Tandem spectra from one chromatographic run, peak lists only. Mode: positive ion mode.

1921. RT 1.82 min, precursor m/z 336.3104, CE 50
69.6170 [844]
89.0600 [928]
150.3720 [909]
206.9627 [999]

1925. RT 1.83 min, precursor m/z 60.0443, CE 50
42.0338 [13]
43.0178 [367]
60.0444 [999]

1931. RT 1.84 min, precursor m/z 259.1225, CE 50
54.9760 [186]
110.9187 [219]
167.0729 [999]
259.1232 [423]

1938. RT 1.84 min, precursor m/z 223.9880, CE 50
64.0985 [706]
68.2991 [765]
73.5981 [999]
105.9927 [731]
114.1979 [819]
147.7510 [796]
177.0904 [728]

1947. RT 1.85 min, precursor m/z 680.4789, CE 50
99.6916 [915]
155.0223 [821]
199.2216 [989]
564.8186 [999]

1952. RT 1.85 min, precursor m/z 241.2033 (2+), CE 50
52.0963 [151]
53.0251 [143]
53.9069 [145]
58.0649 [999]
81.0701 [164]
94.6054 [213]
123.1168 [190]
204.0528 [140]
329.7937 [144]
342.2659 [184]

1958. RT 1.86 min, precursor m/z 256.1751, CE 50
62.6739 [999]

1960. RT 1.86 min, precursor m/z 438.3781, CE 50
51.6517 [807]
89.0598 [999]
99.4424 [897]
368.2187 [789]

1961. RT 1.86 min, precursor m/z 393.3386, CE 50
52.0141 [87]
202.1148 [96]
250.1601 [129]
251.1656 [153]
322.2524 [999]
367.1712 [92]
372.2273 [92]

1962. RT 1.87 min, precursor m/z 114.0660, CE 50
44.0494 [991]
98.9310 [125]
114.0661 [999]

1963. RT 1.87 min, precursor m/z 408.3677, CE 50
73.0843 [972]
80.0044 [994]
110.9999 [999]
115.1068 [914]
221.0343 [919]

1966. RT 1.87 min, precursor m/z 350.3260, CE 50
56.4134 [999]
56.5400 [795]
57.1180 [779]
65.4762 [759]
71.3973 [941]
86.5971 [709]
129.1504 [754]
193.0985 [786]

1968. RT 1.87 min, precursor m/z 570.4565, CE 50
62.4813 [719]
65.5540 [697]
75.6087 [682]
76.0136 [794]
89.0598 [999]
233.5010 [752]
263.5523 [741]
362.3564 [839]

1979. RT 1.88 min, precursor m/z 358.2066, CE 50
56.0051 [831]
68.9642 [774]
103.0384 [999]
184.1227 [725]
200.7776 [848]
270.3202 [809]

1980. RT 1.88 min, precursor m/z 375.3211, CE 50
52.1757 [999]
89.3143 [928]
91.8073 [919]
95.1043 [934]
154.2240 [883]

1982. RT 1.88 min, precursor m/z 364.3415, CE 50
56.3963 [745]
61.6155 [765]
182.5698 [763]
199.7644 [880]
222.5429 [999]

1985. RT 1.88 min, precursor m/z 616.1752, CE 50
95.9000 [224]
483.1338 [237]
497.1508 [411]
498.1499 [895]
557.1646 [999]
616.1769 [830]

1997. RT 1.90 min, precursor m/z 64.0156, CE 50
41.1857 [930]
41.7497 [872]
43.6870 [853]
44.0459 [959]
46.8875 [999]
47.5364 [987]
50.2973 [889]
55.2721 [928]
57.5903 [878]
60.6168 [970]

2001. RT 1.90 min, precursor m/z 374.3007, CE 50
51.5588 [842]
69.8934 [856]
87.2224 [839]
110.8661 [839]
163.6859 [999]
293.6607 [840]
303.1265 [857]

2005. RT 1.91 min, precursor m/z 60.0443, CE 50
42.0337 [12]
43.0178 [353]
60.0443 [999]

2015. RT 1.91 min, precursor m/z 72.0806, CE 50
44.0495 [306]
72.0809 [999]

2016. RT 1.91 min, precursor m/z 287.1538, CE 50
68.8817 [159]
81.0702 [227]
97.0052 [288]
111.0209 [234]
141.8922 [146]
177.0677 [620]
180.0800 [999]
181.0889 [258]

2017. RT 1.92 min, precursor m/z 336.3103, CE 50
51.3854 [892]
54.4621 [927]
79.8144 [828]
100.6575 [915]
110.1636 [831]
161.9364 [827]
197.3891 [976]
314.8840 [999]

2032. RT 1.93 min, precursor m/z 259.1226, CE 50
114.0916 [235]
133.9799 [246]
167.0732 [999]
247.2863 [233]
259.1224 [366]

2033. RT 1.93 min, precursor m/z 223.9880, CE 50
62.4710 [957]
213.9509 [999]

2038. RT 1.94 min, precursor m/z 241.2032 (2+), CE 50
58.0651 [999]
81.0699 [225]
123.1169 [181]
178.6697 [87]
342.2654 [187]
454.2617 [79]

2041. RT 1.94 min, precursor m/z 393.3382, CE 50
104.0859 [84]
192.1974 [98]
233.0509 [87]
236.1443 [110]
250.1585 [138]
251.1680 [181]
322.2530 [999]
324.1412 [89]
372.8831 [80]

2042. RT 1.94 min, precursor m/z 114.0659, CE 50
44.0494 [700]
86.0720 [142]
114.0663 [999]

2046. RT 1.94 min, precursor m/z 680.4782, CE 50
85.8357 [945]
109.4257 [999]
123.5749 [806]
139.2966 [790]
199.2441 [828]
251.8664 [766]
278.6749 [878]
536.2019 [849]

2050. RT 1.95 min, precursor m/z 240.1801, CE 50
50.6234 [799]
53.7058 [858]
95.6433 [780]
97.9982 [999]
120.0925 [825]

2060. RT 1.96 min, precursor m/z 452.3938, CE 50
209.8993 [845]
246.0818 [926]
250.2887 [999]
329.6779 [885]

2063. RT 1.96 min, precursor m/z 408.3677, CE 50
56.5891 [739]
59.0553 [773]
63.8137 [691]
92.6931 [706]
94.2715 [728]
130.6822 [831]
362.7399 [999]

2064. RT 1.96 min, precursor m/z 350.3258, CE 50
68.1425 [807]
74.5819 [823]
183.0845 [712]
228.4224 [999]

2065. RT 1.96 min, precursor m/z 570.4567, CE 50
66.9024 [586]
85.6384 [624]
89.0592 [999]
175.0168 [619]

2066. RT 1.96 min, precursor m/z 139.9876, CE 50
84.8490 [559]
116.9717 [999]

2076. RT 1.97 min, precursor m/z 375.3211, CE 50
68.1589 [999]
75.4850 [857]
133.6642 [889]
134.2634 [966]

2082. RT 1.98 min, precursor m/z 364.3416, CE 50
62.1380 [913]
68.4889 [999]
92.0381 [863]
118.1261 [843]
144.6564 [891]
250.0258 [981]

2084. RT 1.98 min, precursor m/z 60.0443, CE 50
42.0338 [12]
43.0178 [306]
60.0443 [999]

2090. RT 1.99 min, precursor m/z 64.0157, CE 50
43.4653 [851]
49.7726 [935]
51.1769 [905]
58.0394 [999]

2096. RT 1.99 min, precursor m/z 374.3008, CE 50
61.2347 [845]
67.2329 [844]
67.4864 [854]
67.6903 [927]
78.6805 [850]
109.0214 [941]
163.1318 [939]
199.6916 [836]
206.6697 [908]
220.3694 [999]

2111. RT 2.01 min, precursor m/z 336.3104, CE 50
66.9893 [958]
85.3875 [999]
92.2531 [993]
170.1510 [900]

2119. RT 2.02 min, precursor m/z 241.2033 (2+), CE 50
58.0652 [999]
83.2270 [110]
123.1167 [177]
342.2655 [238]

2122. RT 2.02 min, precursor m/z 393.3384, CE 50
53.9931 [109]
57.9736 [86]
60.9329 [89]
113.0245 [90]
250.1592 [125]
251.1666 [241]
322.2528 [999]

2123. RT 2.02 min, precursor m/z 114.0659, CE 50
44.0495 [999]
68.0496 [149]
114.0663 [938]

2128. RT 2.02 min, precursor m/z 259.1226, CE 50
65.9853 [177]
167.0727 [999]
249.7989 [209]
259.1235 [295]

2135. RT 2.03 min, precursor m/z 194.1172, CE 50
58.0651 [210]
67.5452 [129]
75.1830 [139]
76.6224 [115]
135.0441 [999]
194.1167 [682]

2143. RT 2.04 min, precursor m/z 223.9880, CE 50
50.5447 [854]
64.9591 [892]
122.1089 [922]
154.7310 [905]
193.0343 [999]

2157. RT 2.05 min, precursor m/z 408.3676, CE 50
66.9878 [973]
71.0319 [799]
90.3652 [870]
175.3078 [999]
315.2909 [973]
315.6245 [912]

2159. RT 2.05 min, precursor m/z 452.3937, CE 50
89.0598 [999]
102.2505 [528]
223.0422 [514]

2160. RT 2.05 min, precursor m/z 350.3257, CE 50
89.5289 [909]
114.3024 [999]

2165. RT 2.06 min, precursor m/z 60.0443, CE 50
42.0338 [16]
43.0178 [353]
60.0443 [999]

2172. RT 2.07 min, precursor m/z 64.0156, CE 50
45.2417 [999]
49.1586 [975]

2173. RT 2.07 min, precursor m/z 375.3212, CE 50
56.7919 [830]
63.0346 [873]
82.4654 [999]
90.8640 [925]
132.7416 [879]
150.5260 [908]
151.2557 [891]

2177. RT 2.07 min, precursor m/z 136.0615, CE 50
45.8565 [138]
136.0621 [999]

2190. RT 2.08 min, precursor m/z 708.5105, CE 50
213.8721 [254]
237.0514 [258]
327.0785 [669]
383.1405 [634]
439.2042 [532]
492.5914 [279]
495.2644 [980]
520.4197 [265]
551.3280 [999]
607.3939 [419]

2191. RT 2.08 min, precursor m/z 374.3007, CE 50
66.6888 [795]
72.7447 [999]
85.0278 [864]
98.2680 [822]
102.7378 [848]

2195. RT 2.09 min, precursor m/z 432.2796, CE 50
82.8006 [518]
89.0596 [999]
135.9404 [593]

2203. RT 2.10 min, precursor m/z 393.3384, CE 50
59.9179 [95]
94.8555 [73]
194.1436 [87]
236.1446 [90]
250.1617 [162]
251.1659 [166]
322.2527 [999]
331.2953 [84]

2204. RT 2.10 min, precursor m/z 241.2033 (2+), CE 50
58.0651 [999]
81.0701 [300]
94.6308 [207]
95.2177 [257]
96.6475 [239]
104.0323 [219]
173.2894 [225]
238.8596 [225]
336.6713 [224]

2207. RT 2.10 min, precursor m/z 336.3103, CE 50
68.7944 [999]
70.6470 [848]
90.1109 [876]
115.3944 [852]
126.5565 [876]
134.9671 [967]
139.3208 [817]

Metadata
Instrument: Thermo Orbitrap Exploris 240
Sample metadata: run type: blank
Dataset: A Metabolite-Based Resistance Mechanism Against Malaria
